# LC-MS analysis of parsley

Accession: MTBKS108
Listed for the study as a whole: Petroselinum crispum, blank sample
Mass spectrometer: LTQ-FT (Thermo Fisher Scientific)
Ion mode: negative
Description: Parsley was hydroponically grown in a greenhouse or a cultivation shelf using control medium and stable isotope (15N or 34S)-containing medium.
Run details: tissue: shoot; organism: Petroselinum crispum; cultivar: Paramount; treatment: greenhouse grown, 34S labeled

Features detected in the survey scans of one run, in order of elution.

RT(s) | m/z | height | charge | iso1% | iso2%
1624 | 309.1192 | 7.0e4 | 1 | 13 | -
1624 | 363.1661 | 4.4e4 | 1 | 15 | -
1624 | 393.1769 | 3.1e4 | - | - | -
1624 | 481.0867 | 2.2e4 | - | - | -
1624 | 483.0827 | 2.1e4 | 1 | 17 | -
1624 | 501.1243 | 1.5e4 | 1 | 20 | -
1628 | 559.2242 | 1.5e4 | 1 | 26 | -
1633 | 451.1456 | 3.0e4 | 1 | 25 | -
1633 | 405.1400 | 2.6e4 | - | - | -
1633 | 351.1308 | 1.8e4 | 1 | 19 | -
1633 | 379.1609 | 1.7e4 | - | - | -
1640 | 671.2394 | 1.2e5 | 1 | 30 | -
1640 | 536.1126 | 6.0e4 | 1 | 23 | -
1640 | 591.2135 | 4.1e4 | 1 | 25 | -
1640 | 329.0879 | 2.9e4 | - | - | -
1640 | 325.1141 | 2.6e4 | 1 | 11 | -
1640 | 575.2184 | 1.6e4 | 1 | 22 | -
1640 | 701.2485 | 1.3e4 | - | - | -
1640 | 589.2348 | 1.3e4 | - | - | -
1640 | 625.1968 | 1.1e4 | - | - | -
1643 | 375.1296 | 1.1e5 | 1 | 17 | -
1643 | 659.2761 | 5.0e4 | 1 | 34 | -
1643 | 357.1192 | 4.1e4 | 1 | 18 | 5
1643 | 785.3062 | 2.1e4 | - | - | -
1643 | 464.1409 | 1.2e4 | - | - | -
1646 | 477.1251 | 9.0e4 | 1 | 20 | -
1646 | 383.1560 | 2.8e4 | 1 | 12 | -
1646 | 429.1628 | 2.4e4 | - | - | -
1646 | 489.1844 | 1.1e4 | - | - | -
1653 | 691.2663 | 2.9e4 | 1 | 28 | -
1653 | 795.2373 | 1.7e4 | 1 | 27 | -
1653 | 646.2554 | 1.4e4 | - | - | -
1657 | 475.1469 | 2.3e4 | 1 | 22 | -
1657 | 627.1558 | 1.8e4 | - | - | -
1657 | 725.2501 | 1.0e4 | - | - | -
1661 | 397.1351 | 5.8e4 | 1 | 18 | -
1661 | 283.0687 | 2.9e4 | - | - | -
1661 | 234.0984 | 1.5e4 | - | - | -
1665 | 511.2029 | 3.8e4 | 1 | 27 | -
1677 | 350.1456 | 9.5e4 | - | - | -
1677 | 507.1712 | 7.1e4 | 1 | 20 | -
1677 | 239.0398 | 4.3e4 | - | - | -
1677 | 553.1775 | 3.3e4 | 1 | 19 | -
1677 | 237.0440 | 2.9e4 | - | - | -
1677 | 951.2947 | 1.1e4 | - | - | -
1682 | 350.0715 | 4.5e4 | 1 | 14 | -
1682 | 348.0759 | 2.9e4 | 1 | 14 | -
1682 | 279.1087 | 2.7e4 | - | - | -
1682 | 431.1039 | 2.4e4 | - | - | -
1682 | 746.2371 | 1.9e4 | 1 | 37 | -
1682 | 429.1068 | 1.9e4 | - | - | -
1682 | 603.2138 | 1.3e4 | 1 | 30 | -
1682 | 712.2484 | 1.3e4 | 1 | 32 | -
1682 | 635.2016 | 1.3e4 | - | - | -
1682 | 381.1770 | 1.2e4 | - | - | -
1682 | 744.2366 | 1.1e4 | - | - | -
1686 | 395.1559 | 1.2e5 | 1 | 19 | -
1686 | 441.1613 | 1.1e5 | 1 | 20 | 5
1686 | 807.2957 | 7.9e4 | 1 | 38 | -
1686 | 839.2837 | 5.2e4 | 1 | 39 | 16
1686 | 345.0812 | 2.0e4 | - | - | -
1686 | 643.2824 | 1.5e4 | 1 | 20 | -
1686 | 709.2575 | 1.3e4 | - | - | -
1686 | 368.0985 | 1.2e4 | 1 | 19 | -
1686 | 773.3444 | 1.1e4 | - | - | -
1686 | 562.1181 | 1.1e4 | - | - | -
1689 | 451.1461 | 1.0e4 | - | - | -
1692 | 327.1299 | 5.3e4 | 1 | 11 | -
1692 | 361.1140 | 4.9e4 | 1 | 15 | -
1692 | 297.0980 | 3.2e4 | 1 | 14 | -
1692 | 759.2367 | 2.0e4 | 1 | 40 | -
1692 | 315.1084 | 1.5e4 | - | - | -
1695 | 391.1607 | 2.0e4 | 1 | 18 | -
1700 | 887.2497 | 6.4e4 | 1 | 48 | -
1700 | 683.1693 | 4.4e4 | 1 | 24 | -
1700 | 819.2578 | 1.9e4 | 1 | 43 | 26
1700 | 425.1660 | 1.8e4 | - | - | -
1700 | 557.2079 | 1.3e4 | 1 | 28 | -
1704 | 891.2781 | 6.4e4 | 1 | 44 | -
1704 | 687.2000 | 1.7e4 | - | - | -
1704 | 284.1252 | 1.1e4 | - | - | -
1709 | 311.1349 | 4.2e4 | 1 | 12 | -
1709 | 627.1554 | 2.4e4 | - | - | -
1709 | 380.1299 | 1.1e4 | - | - | -
1712 | 335.1347 | 3.4e4 | 1 | 14 | -
1712 | 649.2173 | 1.1e4 | - | - | -
1716 | 411.1881 | 3.1e4 | 1 | 18 | -
1716 | 546.1469 | 1.6e4 | - | - | -
1719 | 517.1589 | 1.0e5 | 1 | 26 | 6
1719 | 407.1557 | 9.4e4 | 1 | 21 | -
1719 | 403.1243 | 1.7e4 | - | - | -
1719 | 482.1308 | 1.4e4 | - | - | -
1723 | 421.1350 | 9.0e4 | 1 | 22 | -
1723 | 361.1502 | 6.4e4 | 1 | 17 | -
1723 | 535.1669 | 3.6e4 | 1 | 21 | -
1723 | 327.1084 | 3.5e4 | 1 | 15 | -
1723 | 375.1294 | 2.8e4 | 1 | 17 | -
1723 | 479.1764 | 2.4e4 | 1 | 22 | -
1723 | 513.1823 | 1.7e4 | 1 | 31 | -
1723 | 487.1668 | 1.4e4 | - | - | -
1723 | 435.1508 | 1.3e4 | - | - | -
1723 | 381.1405 | 1.1e4 | 1 | 23 | -
1727 | 461.1294 | 6.5e4 | 1 | 19 | -
1727 | 279.1088 | 2.4e4 | - | - | -
1727 | 303.0721 | 1.7e4 | - | - | -
1727 | 575.1653 | 1.1e4 | - | - | -
1731 | 481.1923 | 7.3e4 | 1 | 23 | -
1731 | 491.1404 | 1.7e4 | - | - | -
1731 | 643.2851 | 1.2e4 | - | - | -
1731 | 613.2367 | 1.2e4 | - | - | -
1736 | 493.1587 | 1.4e5 | 1 | 20 | -
1736 | 565.1780 | 5.9e4 | 1 | 24 | -
1736 | 429.1400 | 5.7e4 | 1 | 18 | -
1736 | 293.0879 | 4.7e4 | 1 | 9 | -
1736 | 771.2939 | 1.2e4 | - | - | -
1736 | 483.1292 | 1.2e4 | - | - | -
1736 | 811.3216 | 1.1e4 | - | - | -
1736 | 545.1264 | 1.1e4 | - | - | -
1741 | 401.1664 | 6.4e4 | 1 | 17 | -
1741 | 413.1664 | 4.2e4 | 1 | 17 | -
1741 | 459.1721 | 3.9e4 | 1 | 21 | -
1741 | 359.1246 | 2.0e4 | - | - | -
1741 | 473.1873 | 1.6e4 | - | - | -
1741 | 531.1937 | 1.2e4 | - | - | -
1741 | 617.2066 | 1.1e4 | - | - | -
1745 | 323.1348 | 5.7e4 | 1 | 15 | -
1749 | 381.1765 | 5.9e4 | 1 | 18 | -
1749 | 389.1083 | 4.1e4 | 1 | 15 | -
1749 | 611.2189 | 3.2e4 | 1 | 27 | -
1749 | 453.1963 | 2.0e4 | - | - | -
1749 | 364.1250 | 1.7e4 | - | - | -
1753 | 363.1660 | 7.3e4 | 1 | 18 | -
1753 | 553.1771 | 5.6e4 | 1 | 25 | -
1753 | 507.1713 | 5.3e4 | 1 | 22 | -
1753 | 331.0671 | 4.6e4 | 1 | 11 | -
1753 | 393.1770 | 2.6e4 | 1 | 19 | -
1753 | 511.2020 | 2.2e4 | - | - | -
1753 | 501.1827 | 1.3e4 | - | - | -
1753 | 369.1401 | 1.2e4 | - | - | -
1758 | 399.1508 | 1.4e5 | 1 | 16 | -
1758 | 471.1715 | 4.7e4 | 1 | 16 | -
1758 | 443.1772 | 4.4e4 | 1 | 19 | -
1758 | 625.1971 | 2.6e4 | 1 | 25 | -
1762 | 397.1717 | 4.7e4 | 1 | 16 | -
1762 | 419.1193 | 1.9e4 | 1 | 20 | -
1762 | 499.2015 | 1.6e4 | - | - | -
1762 | 515.1968 | 1.5e4 | 1 | 22 | -
1768 | 301.0929 | 7.8e4 | 1 | 14 | -
1768 | 347.0989 | 6.1e4 | 1 | 14 | -
1768 | 346.1143 | 5.1e4 | - | - | -
1773 | 391.1608 | 9.4e4 | 1 | 19 | -
1773 | 435.1145 | 3.0e4 | 1 | 18 | -
1773 | 315.0720 | 2.3e4 | - | - | -
1773 | 463.1797 | 1.7e4 | - | - | -
1773 | 345.1555 | 1.3e4 | - | - | -
1773 | 607.2437 | 1.1e4 | - | - | -
1777 | 467.2126 | 2.5e4 | 1 | 25 | -
1777 | 453.1627 | 1.5e4 | - | - | -
1777 | 453.0501 | 1.0e4 | - | - | -
1781 | 425.0557 | 1.2e5 | 1 | 16 | -
1781 | 423.0600 | 7.3e4 | 1 | 15 | -
1781 | 513.2126 | 6.3e4 | 1 | 23 | -
1781 | 395.1559 | 5.4e4 | 1 | 18 | -
1781 | 441.1617 | 4.6e4 | 1 | 17 | -
1781 | 439.1454 | 3.5e4 | 1 | 16 | -
1781 | 411.1881 | 2.0e4 | 1 | 17 | -
1781 | 365.1825 | 1.3e4 | - | - | -
1781 | 475.1437 | 1.1e4 | - | - | -
1786 | 463.1097 | 9.1e4 | 1 | 20 | -
1786 | 449.1670 | 2.0e4 | - | - | -
1786 | 503.1405 | 2.0e4 | 1 | 30 | -
1786 | 341.0881 | 1.8e4 | 1 | 17 | -
1790 | 401.1090 | 2.7e4 | - | - | -
1790 | 663.2498 | 1.8e4 | 1 | 34 | -
1790 | 345.1189 | 1.1e4 | - | - | -
1799 | 407.1559 | 9.3e4 | 1 | 17 | -
1799 | 361.1505 | 6.2e4 | 1 | 13 | -
1799 | 709.2172 | 2.7e4 | 1 | 29 | -
1799 | 771.2930 | 1.3e4 | - | - | -
1803 | 661.2352 | 3.2e4 | 1 | 33 | -
1803 | 473.1871 | 2.4e4 | - | - | -
1803 | 464.1563 | 1.9e4 | - | - | -
1803 | 405.1778 | 1.7e4 | 1 | 20 | -
1803 | 655.2425 | 1.5e4 | - | - | -
1806 | 599.1618 | 1.4e5 | 1 | 31 | 6
1806 | 345.0828 | 1.3e5 | 1 | 16 | 3
1806 | 323.1346 | 5.7e4 | 1 | 14 | -
1806 | 593.1723 | 4.6e4 | 1 | 27 | -
1806 | 680.2405 | 3.7e4 | 1 | 31 | -
1806 | 659.2195 | 2.7e4 | 1 | 34 | -
1806 | 615.1933 | 2.6e4 | - | - | -
1806 | 795.2927 | 2.3e4 | 1 | 36 | -
1806 | 623.2192 | 2.0e4 | 1 | 26 | -
1806 | 249.0982 | 1.9e4 | - | - | -
1806 | 749.2485 | 1.4e4 | - | - | -
1806 | 607.1854 | 1.1e4 | - | - | -
1809 | 455.1768 | 9.0e4 | 1 | 21 | 5
1809 | 653.2273 | 2.3e4 | - | - | -
1809 | 609.2047 | 2.3e4 | 1 | 29 | -
1809 | 377.1452 | 1.9e4 | - | - | -
1809 | 733.2175 | 1.9e4 | - | - | -
1809 | 755.2589 | 1.9e4 | 1 | 28 | 30
1809 | 651.2113 | 1.2e4 | - | - | -
1809 | 307.1036 | 1.2e4 | - | - | -
1813 | 433.1352 | 1.2e5 | 1 | 19 | 3
1813 | 449.2023 | 9.0e4 | 1 | 21 | -
1813 | 405.1401 | 6.6e4 | 1 | 19 | -
1813 | 479.1412 | 5.2e4 | 1 | 22 | -
1813 | 359.1348 | 2.8e4 | 1 | 17 | -
1813 | 770.1594 | 2.4e4 | 1 | 32 | -
1816 | 541.2135 | 1.0e5 | 1 | 26 | 12
1816 | 495.2077 | 7.1e4 | 1 | 23 | -
1816 | 521.1877 | 5.4e4 | 1 | 25 | -
1816 | 772.1554 | 4.6e4 | 1 | 31 | 69
1816 | 341.1442 | 4.5e4 | 1 | 12 | -
1816 | 539.1984 | 2.0e4 | 1 | 25 | -
1816 | 451.1821 | 1.4e4 | - | - | -
1816 | 785.2710 | 1.2e4 | - | - | -
1816 | 789.2977 | 1.1e4 | - | - | -
1820 | 353.1459 | 1.3e5 | 1 | 15 | -
1820 | 399.1509 | 8.3e4 | 1 | 14 | 3
1820 | 313.0960 | 1.9e4 | - | - | -
1820 | 647.2371 | 1.5e4 | - | - | -
1820 | 267.0907 | 1.3e4 | - | - | -
1820 | 251.0594 | 1.2e4 | - | - | -
1820 | 847.3462 | 1.1e4 | - | - | -
1825 | 379.1612 | 4.4e4 | - | - | -
1825 | 705.2802 | 1.6e4 | 1 | 24 | -
1829 | 291.1089 | 2.9e4 | 1 | 11 | -
1829 | 661.2541 | 1.6e4 | 1 | 29 | -
1829 | 443.1771 | 1.2e4 | - | - | -
1834 | 491.1765 | 4.7e4 | 1 | 23 | -
1834 | 537.1828 | 3.9e4 | 1 | 24 | -
1834 | 703.2636 | 2.7e4 | - | - | -
1834 | 865.3192 | 1.5e4 | - | - | -
1838 | 561.1857 | 6.6e4 | 1 | 26 | -
1838 | 381.1769 | 4.9e4 | 1 | 13 | -
1838 | 549.1459 | 3.5e4 | - | - | -
1838 | 395.1560 | 3.5e4 | - | - | -
1838 | 519.1725 | 2.9e4 | 1 | 25 | -
1838 | 387.1140 | 2.8e4 | - | - | -
1838 | 507.2065 | 2.5e4 | - | - | -
1838 | 441.1617 | 1.9e4 | - | - | -
1838 | 385.1169 | 1.6e4 | - | - | -
1838 | 461.2017 | 1.1e4 | - | - | -
1842 | 715.3030 | 8.4e4 | 1 | 33 | -
1842 | 427.1839 | 2.4e4 | - | - | -
1842 | 473.1944 | 2.3e4 | - | - | -
1842 | 469.1572 | 1.9e4 | - | - | -
1842 | 643.2820 | 1.8e4 | 1 | 33 | -
1846 | 877.3555 | 9.4e4 | 1 | 39 | -
1846 | 727.3384 | 4.9e4 | 1 | 43 | -
1846 | 481.1935 | 4.5e4 | 1 | 23 | -
1846 | 721.2760 | 4.4e4 | 1 | 32 | -
1846 | 426.1623 | 4.2e4 | - | - | -
1846 | 763.3138 | 4.1e4 | - | - | -
1846 | 589.2634 | 2.4e4 | - | - | -
1846 | 845.3681 | 2.4e4 | - | - | -
1846 | 345.1192 | 2.4e4 | - | - | -
1846 | 552.1935 | 2.3e4 | - | - | -
1846 | 813.3414 | 1.5e4 | - | - | -
1846 | 671.2773 | 1.4e4 | - | - | -
1846 | 497.1888 | 1.4e4 | - | - | -
1846 | 493.1298 | 1.2e4 | - | - | -
1846 | 913.3197 | 1.1e4 | - | - | -
1846 | 508.0894 | 1.0e4 | - | - | -
1849 | 445.1388 | 1.0e5 | 1 | 22 | -
1849 | 673.2925 | 9.5e4 | 1 | 31 | -
1849 | 357.1029 | 6.0e4 | 1 | 11 | -
1849 | 399.1304 | 5.3e4 | 1 | 18 | 20
1849 | 381.1226 | 5.1e4 | 1 | 19 | -
1849 | 809.3095 | 4.2e4 | - | - | -
1849 | 355.1070 | 3.7e4 | 1 | 17 | -
1849 | 825.3056 | 3.4e4 | 1 | 42 | -
1849 | 945.3016 | 3.2e4 | - | - | -
1849 | 719.2792 | 3.1e4 | - | - | -
1849 | 1091.3753 | 2.2e4 | - | - | -
1849 | 777.2443 | 1.9e4 | - | - | -
1849 | 905.3924 | 1.7e4 | - | - | -
1849 | 873.3628 | 1.7e4 | - | - | -
1852 | 582.2768 | 7.8e4 | 1 | 28 | -
1852 | 831.2601 | 7.5e4 | - | - | -
1852 | 789.2306 | 3.4e4 | - | - | -
1852 | 787.2336 | 2.0e4 | - | - | -
1856 | 511.2025 | 4.4e4 | 1 | 24 | -
1856 | 371.1560 | 3.6e4 | - | - | -
1856 | 897.3212 | 3.0e4 | - | - | -
1856 | 893.2569 | 2.7e4 | - | - | -
1856 | 465.1955 | 2.6e4 | 1 | 19 | -
1856 | 389.1454 | 2.4e4 | - | - | -
1856 | 435.1508 | 1.1e4 | 1 | 30 | -
1860 | 495.2079 | 1.4e5 | 1 | 24 | -
1860 | 309.1193 | 1.3e5 | 1 | 12 | -
1860 | 927.3341 | 1.1e5 | 1 | 44 | 16
1860 | 445.1927 | 9.2e4 | 1 | 17 | -
1860 | 895.3092 | 7.0e4 | 1 | 41 | -
1860 | 682.2917 | 3.1e4 | - | - | -
1860 | 311.0987 | 2.5e4 | - | - | -
1860 | 377.1457 | 2.0e4 | - | - | -
1860 | 805.3313 | 1.9e4 | - | - | -
1864 | 218.1036 | 1.2e5 | 1 | 9 | -
1864 | 714.3180 | 5.2e4 | - | - | -
1864 | 467.0962 | 3.6e4 | - | - | -
1864 | 529.0945 | 3.0e4 | - | - | -
1864 | 494.1138 | 2.6e4 | - | - | -
1864 | 811.2879 | 2.3e4 | - | - | -
1864 | 401.1101 | 2.1e4 | - | - | -
1864 | 323.1347 | 1.7e4 | - | - | -
1864 | 299.0773 | 1.4e4 | - | - | -
1864 | 528.2314 | 1.2e4 | - | - | -
1869 | 711.2347 | 7.8e4 | 1 | 39 | -
1869 | 1159.3157 | 4.1e4 | 1 | 46 | -
1869 | 501.2187 | 3.7e4 | 1 | 24 | -
1869 | 593.1728 | 3.0e4 | - | - | -
1869 | 331.0672 | 2.5e4 | - | - | -
1869 | 841.2974 | 2.0e4 | - | - | -
1869 | 899.2208 | 1.7e4 | - | - | -
1869 | 739.2278 | 1.5e4 | 1 | 41 | -
1869 | 955.3273 | 1.3e4 | - | - | -
1869 | 469.0960 | 1.2e4 | - | - | -
1873 | 881.2932 | 2.6e4 | - | - | -
1873 | 503.1974 | 1.3e4 | - | - | -
1873 | 667.2070 | 1.3e4 | - | - | -
1878 | 337.1506 | 4.9e4 | - | - | -
1878 | 291.1089 | 2.8e4 | - | - | -
1878 | 527.2330 | 1.5e4 | - | - | -
1883 | 279.1087 | 1.0e5 | 1 | 13 | -
1883 | 507.2077 | 7.9e4 | 1 | 21 | -
1883 | 469.1910 | 6.4e4 | 1 | 21 | -
1883 | 461.2032 | 3.7e4 | 1 | 21 | -
1883 | 423.1873 | 3.7e4 | 1 | 16 | -
1883 | 405.1768 | 2.9e4 | 1 | 18 | -
1883 | 813.3448 | 1.8e4 | - | - | -
1883 | 423.0403 | 1.8e4 | - | - | -
1883 | 609.2751 | 1.6e4 | - | - | -
1883 | 631.2442 | 1.5e4 | - | - | -
1888 | 525.2185 | 6.9e4 | - | - | -
1888 | 449.1669 | 3.6e4 | 1 | 22 | -
1888 | 643.2814 | 3.0e4 | 1 | 36 | -
1888 | 293.1244 | 2.6e4 | - | - | -
1888 | 499.2017 | 1.9e4 | 1 | 21 | -
1888 | 629.3044 | 1.0e4 | - | - | -
1891 | 679.2448 | 3.8e4 | - | - | -
1891 | 479.2122 | 1.8e4 | - | - | -
1891 | 803.2278 | 1.5e4 | - | - | -
1891 | 755.2604 | 1.4e4 | - | - | -
1891 | 589.2136 | 1.2e4 | - | - | -
1895 | 343.0875 | 6.0e4 | - | - | -
1895 | 391.1244 | 4.3e4 | 1 | 22 | -
1895 | 341.0916 | 4.2e4 | 1 | 13 | -
1895 | 825.3418 | 3.8e4 | 1 | 44 | -
1895 | 773.3434 | 3.5e4 | - | - | -
1895 | 791.2213 | 3.2e4 | - | - | -
1895 | 707.2599 | 3.0e4 | 1 | 32 | -
1895 | 819.2413 | 2.3e4 | - | - | -
1895 | 705.2620 | 1.6e4 | 1 | 43 | -
1895 | 331.1040 | 1.4e4 | - | - | -
1899 | 533.1509 | 1.3e5 | 1 | 24 | -
1899 | 325.0930 | 7.7e4 | 1 | 16 | -
1899 | 487.1459 | 5.3e4 | 1 | 24 | -
1899 | 693.2613 | 3.3e4 | 1 | 40 | -
1899 | 407.1555 | 3.1e4 | - | - | -
1899 | 361.1503 | 2.3e4 | - | - | -
1899 | 837.3055 | 1.6e4 | 1 | 34 | -
1903 | 963.2970 | 6.9e4 | 1 | 50 | 20
1903 | 441.1626 | 1.6e4 | - | - | -
1903 | 818.2418 | 1.3e4 | - | - | -
1903 | 535.1645 | 1.3e4 | - | - | -
1903 | 325.1506 | 1.1e4 | - | - | -
1903 | 523.1241 | 1.0e4 | - | - | -
1907 | 457.1925 | 1.3e5 | 1 | 18 | -
1907 | 951.2962 | 1.3e5 | 1 | 49 | -
1907 | 411.1879 | 1.2e5 | 1 | 20 | -
1907 | 451.2182 | 3.6e4 | - | - | -
1907 | 907.2837 | 1.5e4 | 1 | 43 | -
1907 | 573.1218 | 1.2e4 | - | - | -
1907 | 889.3436 | 1.1e4 | - | - | -
1911 | 805.2389 | 6.5e4 | 1 | 39 | -
1911 | 513.1865 | 3.7e4 | 1 | 22 | -
1911 | 909.2397 | 1.8e4 | - | - | -
1911 | 777.2054 | 1.4e4 | - | - | -
1911 | 607.1865 | 1.3e4 | - | - | -
1911 | 843.3048 | 1.1e4 | - | - | -
1915 | 659.1828 | 8.2e4 | 1 | 28 | -
1915 | 375.0932 | 6.5e4 | 1 | 16 | -
1915 | 402.0865 | 2.8e4 | - | - | -
1915 | 443.1775 | 1.3e4 | - | - | -
1915 | 167.0351 | 1.2e4 | - | - | -
1915 | 675.2528 | 1.2e4 | - | - | -
1920 | 741.2401 | 8.7e4 | - | - | -
1920 | 367.1610 | 3.6e4 | - | - | -
1920 | 465.1039 | 2.1e4 | - | - | -
1920 | 643.1883 | 1.9e4 | - | - | -
1920 | 397.1717 | 1.3e4 | - | - | -
1920 | 759.3232 | 1.1e4 | - | - | -
1920 | 757.3179 | 1.1e4 | - | - | -
1920 | 677.2661 | 1.0e4 | - | - | -
1925 | 823.3050 | 8.2e4 | - | - | -
1925 | 526.1547 | 4.0e4 | - | - | -
1925 | 775.3227 | 1.1e4 | - | - | -
